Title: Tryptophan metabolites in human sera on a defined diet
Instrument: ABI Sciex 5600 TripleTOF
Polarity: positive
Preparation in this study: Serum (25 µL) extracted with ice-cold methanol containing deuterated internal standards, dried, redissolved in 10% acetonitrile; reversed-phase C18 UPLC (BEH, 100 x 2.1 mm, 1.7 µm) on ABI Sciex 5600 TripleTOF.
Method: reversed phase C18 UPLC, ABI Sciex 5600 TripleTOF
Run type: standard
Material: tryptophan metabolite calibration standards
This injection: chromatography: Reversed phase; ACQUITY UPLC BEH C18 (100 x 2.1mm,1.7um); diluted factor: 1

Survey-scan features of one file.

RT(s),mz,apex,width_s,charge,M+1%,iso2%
568,69.049,2.7e2,18,-,-,-
570,122.975,3.9e2,18,-,-,-
570,355.156,3.9e2,14,-,-,-
570,167.934,3.8e2,14,-,-,-
570,236.197,3.4e2,16,-,-,-
570,131.979,3.4e2,12,-,-,-
570,262.889,3.3e2,12,-,-,-
570,235.160,3.2e2,16,-,-,-
570,125.976,3.1e2,16,-,-,-
570,279.127,3.0e2,21,-,-,-
570,114.101,2.9e2,18,-,-,-
570,195.969,2.9e2,18,-,-,-
570,132.017,2.8e2,9,-,-,-
570,181.952,2.7e2,16,-,-,-
570,195.123,2.5e2,16,-,-,-
570,90.514,2.5e2,57,-,-,-
570,209.115,2.5e2,21,-,-,-
575,239.159,3.4e2,16,-,-,-
575,129.967,2.5e2,14,-,-,-
575,123.128,2.4e2,12,-,-,-
575,151.127,2.4e2,14,-,-,-
598,98.970,1.6e3,25,-,-,-
598,335.167,1.2e3,9,-,-,-
598,126.975,1.1e3,122,-,-,-
598,352.357,9.9e2,9,1,35,-
598,141.973,7.6e2,21,-,-,-
598,391.334,6.3e2,18,-,-,-
598,97.970,6.0e2,25,-,-,-
598,313.182,4.7e2,11,-,-,-
598,125.974,4.3e2,18,-,-,-
598,413.318,4.1e2,11,-,-,-
598,142.980,4.1e2,18,-,-,-
598,305.197,4.0e2,11,-,-,-
598,205.110,3.8e2,11,-,-,-
598,213.137,3.8e2,16,-,-,-
598,220.138,3.7e2,16,-,-,-
598,258.915,3.7e2,18,-,-,-
598,145.969,3.6e2,9,-,-,-
598,315.220,3.3e2,18,-,-,-
598,236.965,3.3e2,25,-,-,-
598,371.151,3.1e2,14,-,-,-
598,123.067,3.1e2,11,-,-,-
598,138.001,3.1e2,9,-,-,-
598,101.972,3.0e2,9,-,-,-
598,194.138,2.9e2,11,-,-,-
598,220.208,2.9e2,9,-,-,-
598,139.126,2.9e2,18,-,-,-
598,367.348,2.8e2,14,-,-,-
598,129.065,2.8e2,23,-,-,-
598,185.135,2.7e2,9,-,-,-
598,389.299,2.6e2,16,-,-,-
598,215.151,2.5e2,23,-,-,-
598,154.983,2.4e2,14,-,-,-
612,336.174,2.6e2,14,-,-,-
619,151.090,2.7e2,9,-,-,-
626,277.075,7.1e3,9,-,-,-
628,213.170,1.0e3,14,-,-,-
628,236.193,3.7e2,21,-,-,-
628,84.004,3.4e2,14,-,-,-
630,226.206,2.0e3,7,1,21,-
630,266.205,8.8e2,11,-,-,-
630,244.219,6.6e2,7,-,-,-
635,193.143,2.5e2,16,-,-,-
639,126.973,8.5e2,14,-,-,-
639,261.171,4.0e2,18,-,-,-
639,190.954,3.9e2,30,1,19,-
639,313.182,3.3e2,7,-,-,-
639,305.195,2.9e2,21,-,-,-
639,213.136,2.8e2,18,-,-,-
649,97.974,3.6e2,14,-,-,-
676,242.315,9.4e2,9,-,-,-
676,209.139,4.4e2,9,-,-,-
676,188.078,3.7e2,18,-,-,-
676,237.175,3.3e2,9,-,-,-
676,214.277,2.3e2,9,-,-,-
679,128.964,8.0e2,80,-,-,-
679,69.999,5.5e2,28,-,-,-
679,53.016,4.6e2,28,-,-,-
679,72.942,3.8e2,44,-,-,-
679,55.012,3.5e2,30,-,-,-
679,84.003,3.4e2,18,-,-,-
679,69.049,3.3e2,25,-,-,-
679,61.044,2.8e2,23,-,-,-
683,56.052,3.6e2,25,-,-,-
683,114.102,3.1e2,78,-,-,-
683,90.515,2.5e2,53,-,-,-
685,217.131,6.6e2,74,-,-,-
685,241.281,3.9e2,14,-,-,-
685,97.974,3.8e2,28,-,-,-
685,138.993,3.7e2,18,-,-,-
685,91.061,3.0e2,23,-,-,-
685,135.094,2.4e2,11,-,-,-
690,391.335,6.7e2,14,-,-,-
690,214.114,5.0e2,12,-,-,-
690,230.274,4.8e2,7,-,-,-
690,236.967,4.2e2,69,-,-,-
690,236.194,3.3e2,7,-,-,-
690,215.151,2.8e2,64,-,-,-
690,273.199,2.7e2,37,-,-,-
690,221.179,2.7e2,23,-,-,-
690,217.027,2.4e2,14,-,-,-
702,158.171,1.2e3,11,1,12,-
704,250.208,5.0e3,9,1,28,-
704,228.223,3.6e3,9,-,-,-
704,310.277,8.2e2,9,-,-,-
704,100.965,7.4e2,23,-,-,-
704,211.194,7.2e2,11,-,-,-
704,175.168,5.9e2,11,-,-,-
704,149.038,5.5e2,60,-,-,-
704,239.117,5.4e2,74,-,-,-
704,193.181,4.8e2,14,-,-,-
704,258.918,4.4e2,16,-,-,-
704,413.322,4.2e2,11,-,-,-
704,130.063,3.7e2,53,-,-,-
704,279.127,3.6e2,37,-,-,-
704,162.015,3.5e2,14,-,-,-
704,136.126,3.2e2,37,-,-,-
704,265.137,3.2e2,7,-,-,-
704,305.197,3.0e2,74,-,-,-
704,235.194,2.8e2,11,-,-,-
704,270.311,2.7e2,16,-,-,-
704,155.098,2.7e2,14,-,-,-
704,150.143,2.6e2,60,-,-,-
704,268.218,2.6e2,16,-,-,-
704,169.105,2.6e2,18,-,-,-
704,131.981,2.5e2,18,-,-,-
711,224.097,3.2e2,18,-,-,-
711,213.134,2.4e2,25,-,-,-
713,257.102,1.7e3,11,-,-,-
713,274.119,5.0e2,11,-,-,-
713,195.093,4.4e2,11,-,-,-
713,240.097,2.7e2,9,-,-,-
715,223.090,5.2e2,9,-,-,-
718,140.083,3.3e2,23,-,-,-
718,125.976,2.7e2,30,-,-,-
722,171.118,2.8e2,11,-,-,-
729,271.222,8.2e2,11,-,-,-
729,141.973,2.9e2,34,-,-,-
729,193.144,2.5e2,14,-,-,-
731,195.935,2.6e2,14,-,-,-
734,97.963,3.6e2,83,-,-,-
736,245.108,1.8e3,14,-,-,-
736,149.039,1.1e3,11,1,11,-
736,177.074,6.3e2,9,-,-,-
745,350.300,5.2e2,16,-,-,-
745,179.126,3.0e2,34,-,-,-
748,242.313,2.5e2,14,-,-,-
750,220.138,2.9e2,14,-,-,-
752,69.998,4.9e2,14,-,-,-
752,84.004,3.0e2,14,-,-,-
752,118.097,2.8e2,71,-,-,-
752,55.044,2.6e2,16,-,-,-
757,56.053,9.3e2,11,-,-,-
757,67.033,4.4e2,16,-,-,-
757,69.049,3.5e2,11,-,-,-
759,277.212,2.5e2,18,-,-,-
761,349.035,1.6e3,7,-,-,-
761,351.032,1.4e3,7,-,-,-
761,329.046,1.1e3,7,-,-,-
761,261.164,4.1e2,34,-,-,-
768,327.219,2.4e2,9,-,-,-
771,181.142,2.4e2,14,-,-,-
780,69.998,4.7e2,28,-,-,-
780,239.191,4.3e2,28,-,-,-
780,55.012,3.6e2,25,-,-,-
780,84.003,3.4e2,34,-,-,-
780,269.208,3.1e2,21,-,-,-
784,56.053,1.7e3,16,-,-,-
784,80.055,7.0e2,21,-,-,-
784,209.214,5.6e2,11,-,-,-
784,278.243,5.5e2,9,-,-,-
784,100.965,5.3e2,71,-,-,-
784,119.097,5.0e2,18,-,-,-
784,295.227,3.9e2,16,-,-,-
784,313.184,3.4e2,18,-,-,-
784,135.094,3.3e2,12,-,-,-
784,90.514,3.1e2,18,-,-,-
784,163.129,3.0e2,23,-,-,-
784,61.044,2.6e2,28,-,-,-
787,291.192,3.2e2,41,-,-,-
787,441.357,2.4e2,25,-,-,-
789,227.228,2.8e2,14,-,-,-
791,195.124,2.7e3,12,1,20,-
791,167.088,2.4e3,12,1,17,-
791,250.208,1.1e3,74,-,-,-
791,285.238,8.4e2,11,-,-,-
791,279.228,7.5e2,7,-,-,-
791,335.169,7.5e2,23,-,-,-
791,249.213,6.5e2,12,-,-,-
791,261.163,5.8e2,12,-,-,-
791,305.195,5.5e2,16,-,-,-
791,136.075,4.7e2,18,-,-,-
791,239.117,4.4e2,25,-,-,-
791,143.974,4.4e2,55,-,-,-
791,349.230,3.7e2,18,-,-,-
791,236.196,3.6e2,25,-,-,-
791,237.175,3.1e2,12,-,-,-
791,351.223,3.0e2,18,-,-,-
791,123.093,2.9e2,18,-,-,-
791,111.127,2.9e2,12,-,-,-
